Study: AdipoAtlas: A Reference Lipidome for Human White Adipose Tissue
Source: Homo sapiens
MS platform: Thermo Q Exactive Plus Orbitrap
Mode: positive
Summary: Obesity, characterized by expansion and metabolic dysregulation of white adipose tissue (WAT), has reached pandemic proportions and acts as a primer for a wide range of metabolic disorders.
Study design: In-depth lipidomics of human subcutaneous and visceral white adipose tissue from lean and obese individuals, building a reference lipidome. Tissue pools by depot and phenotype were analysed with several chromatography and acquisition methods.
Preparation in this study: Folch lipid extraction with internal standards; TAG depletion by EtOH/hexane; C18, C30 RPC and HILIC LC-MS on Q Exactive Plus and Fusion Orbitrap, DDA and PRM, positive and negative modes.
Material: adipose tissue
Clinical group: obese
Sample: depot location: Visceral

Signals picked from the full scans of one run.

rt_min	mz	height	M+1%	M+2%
20.36	816.647	1.5e6	54	15
20.36	825.624	1.1e6	52	-
20.36	810.152	7.8e5	-	-
20.36	750.407	7.3e5	49	43
20.37	141.000	5.1e6	-	-
20.37	149.023	2.5e6	-	-
20.37	214.084	1.5e6	-	-
20.39	827.699	1.8e6	51	-
20.39	806.647	1.2e6	-	-
20.39	784.666	5.8e5	59	-
20.40	177.055	2.9e6	-	-
20.41	214.094	1.2e6	-	-
20.42	214.084	1.6e6	-	-
20.45	214.085	1.4e6	-	-
20.46	878.641	1.2e6	-	-
20.48	226.951	1.3e6	-	-
20.50	158.154	9.7e5	-	-
20.53	214.085	1.6e6	-	-
20.54	102.092	3.1e6	-	-
20.54	601.516	2.1e6	41	6
20.54	339.289	1.1e6	-	-
20.54	790.632	7.1e5	-	-
20.55	214.095	1.5e6	10	-
20.55	596.561	1.1e6	41	9
20.57	816.704	1.3e6	30	-
20.57	837.681	7.1e5	-	-
20.57	575.501	6.1e5	40	-
20.59	226.951	1.9e6	-	-
20.60	671.558	4.9e6	42	8
20.60	654.615	3.4e6	43	9
20.60	815.698	2.1e6	-	-
20.60	667.606	1.5e6	22	-
20.60	603.532	1.1e6	-	-
20.60	687.532	1.0e6	43	-
20.60	631.566	1.0e6	41	-
20.60	630.579	8.9e5	-	-
20.60	608.597	6.0e5	41	-
20.63	666.603	3.1e6	-	-
20.63	121.122	1.2e6	-	-
20.64	214.095	1.3e6	-	-
20.65	159.011	2.4e6	-	-
20.66	102.092	3.9e6	-	-
20.66	177.055	2.9e6	-	-
20.67	141.000	5.0e6	-	-
20.67	149.023	2.7e6	-	-
20.67	160.023	9.1e5	-	-
20.68	657.598	1.2e6	-	-
20.68	598.577	6.6e5	-	-
20.68	634.613	2.1e6	42	11
20.70	661.516	2.9e6	46	4
20.70	656.595	2.6e6	-	-
20.70	114.092	1.7e6	-	-
20.70	616.602	7.6e5	47	-
20.70	313.273	6.6e5	-	-
20.70	1268.097	6.4e5	79	44
20.71	579.534	2.8e6	-	-
20.71	223.096	1.5e6	-	-
20.71	623.561	6.3e5	38	-
20.71	577.517	5.8e5	43	-
20.74	214.085	1.9e6	-	-
20.75	226.951	2.1e6	-	-
20.76	619.527	4.7e6	42	10
20.76	614.572	3.4e6	41	7
20.76	149.023	2.7e6	-	-
20.76	341.305	1.5e6	22	-
20.76	125.986	1.3e6	-	-
20.76	642.593	1.2e6	-	-
20.76	580.538	1.0e6	-	-
20.76	635.501	8.6e5	45	-
20.78	114.092	1.6e6	-	-
20.80	628.600	3.1e6	47	9
20.80	118.065	2.1e6	-	-
20.81	159.011	2.1e6	-	-
20.81	226.951	2.2e6	-	-
20.83	217.089	1.3e6	-	-
20.85	214.084	1.6e6	-	-
20.85	789.685	1.2e6	61	-
20.87	102.092	2.5e6	-	-
20.87	214.095	1.7e6	10	-
20.90	630.618	2.5e6	46	9
20.90	686.584	1.6e6	47	-
20.90	1318.233	9.5e5	103	37
20.90	820.663	7.3e5	51	14
20.94	159.030	1.1e6	-	-
20.94	160.023	7.9e5	-	-
20.96	149.023	2.6e6	-	-
20.97	214.084	1.7e6	-	-
20.98	823.666	4.0e6	50	14
20.98	891.653	8.2e5	55	16
20.98	878.699	8.2e5	61	-
20.99	540.293	6.5e5	31	-
21.01	114.092	1.7e6	-	-
21.01	121.123	1.0e6	-	-
21.02	102.092	3.3e6	-	-
21.03	141.000	5.3e6	-	-
21.03	223.096	1.6e6	-	-
21.06	214.095	1.3e6	-	-
21.07	996.731	1.6e6	54	21
21.07	974.750	1.1e6	57	24
21.10	622.613	4.1e6	41	-
21.12	604.602	1.6e6	53	9
21.12	223.096	1.5e6	-	-
21.13	644.595	6.1e6	45	10
21.13	146.980	3.4e6	-	-
21.13	226.951	2.5e6	-	-
21.13	214.084	1.6e6	-	-
21.13	682.598	9.8e5	-	-
21.13	660.569	7.2e5	-	-
21.13	1292.217	6.5e5	81	37
21.14	648.629	4.8e6	-	-
21.14	149.023	2.9e6	-	-
21.15	118.065	1.8e6	-	-
21.15	630.618	1.6e6	-	-
21.17	141.000	5.0e6	-	-
21.17	159.011	2.5e6	-	-
21.17	158.154	9.6e5	-	-
21.17	145.017	8.7e5	-	-
21.18	103.956	1.1e6	-	-
21.19	631.621	7.3e5	23	-
21.20	114.092	1.6e6	-	-
21.20	214.095	1.3e6	-	-
21.20	214.084	1.6e6	-	-
21.22	813.684	2.7e6	-	-
21.22	612.556	1.8e6	-	-
21.22	638.572	1.6e6	-	-
21.22	610.540	1.3e6	-	-
21.22	788.616	1.2e6	52	-
21.22	577.519	1.2e6	-	-
21.22	828.683	8.9e5	-	-
21.22	786.600	7.8e5	47	-
21.22	809.650	6.8e5	-	-
21.23	102.092	4.2e6	6	-
21.23	145.017	8.0e5	-	-
21.23	170.066	6.5e5	-	-
21.24	125.986	1.2e6	-	-
21.25	226.951	2.9e6	-	-
21.26	159.011	2.4e6	-	-
21.26	223.096	1.6e6	-	-
21.26	121.123	1.2e6	-	-
21.27	620.634	2.4e6	-	-
21.27	854.699	1.1e6	59	-
21.27	841.715	8.8e5	60	-
21.27	802.668	7.8e5	-	-
21.28	642.616	1.2e6	46	11
21.30	159.011	2.4e6	-	-
21.31	102.092	3.2e6	-	-
21.31	621.637	9.7e5	22	-
21.33	214.084	1.6e6	-	-
21.34	114.092	1.7e6	-	-
21.35	149.023	2.6e6	-	-
21.36	835.682	6.7e5	37	-
21.39	834.679	1.6e6	-	-
21.39	184.073	7.2e5	-	-
21.39	905.669	1.9e6	58	-
21.39	214.095	1.4e6	9	-
21.41	853.655	5.8e5	46	16
21.42	141.000	5.1e6	-	-
21.42	159.011	2.4e6	-	-
21.43	125.986	1.2e6	-	-
21.45	214.084	1.5e6	-	-
21.45	223.096	1.6e6	-	-
21.46	102.092	3.2e6	-	-
21.51	869.720	1.5e6	58	-
21.52	843.704	8.8e5	54	14
21.54	223.096	1.6e6	-	-
21.57	689.568	6.1e5	-	-
21.59	636.629	1.7e6	53	13
21.59	659.614	1.4e6	-	-
21.59	618.618	6.3e5	-	-
21.59	684.613	5.9e5	52	-
21.60	223.096	1.6e6	-	-
21.60	164.013	1.1e6	8	-
21.62	658.610	3.1e6	-	-
21.62	158.154	9.3e5	-	-
21.63	186.044	1.2e6	-	-
21.63	715.584	7.4e5	-	-
21.64	895.736	1.7e6	65	18
21.64	890.780	6.7e5	57	-
21.64	921.751	6.2e5	55	20
21.65	177.055	3.3e6	-	-
21.66	214.095	1.6e6	-	-
21.68	141.000	5.2e6	-	-
21.68	214.084	1.9e6	-	-
21.69	149.023	2.8e6	-	-
21.71	102.092	3.0e6	-	-
21.71	673.574	8.4e5	44	-
21.71	736.644	1.3e6	48	-
21.71	741.600	1.2e6	-	-
21.74	634.649	3.3e6	45	9
21.74	656.631	1.9e6	45	11
21.74	742.603	6.6e5	-	-
21.77	214.084	1.7e6	-	-
21.78	647.558	1.2e6	41	-
21.79	102.092	3.4e6	-	-
21.81	141.000	5.0e6	-	-
21.82	159.011	2.5e6	-	-
21.83	710.629	8.8e5	49	14
21.86	144.982	6.2e6	-	-
21.88	214.084	1.6e6	-	-
21.89	141.000	4.4e6	-	-
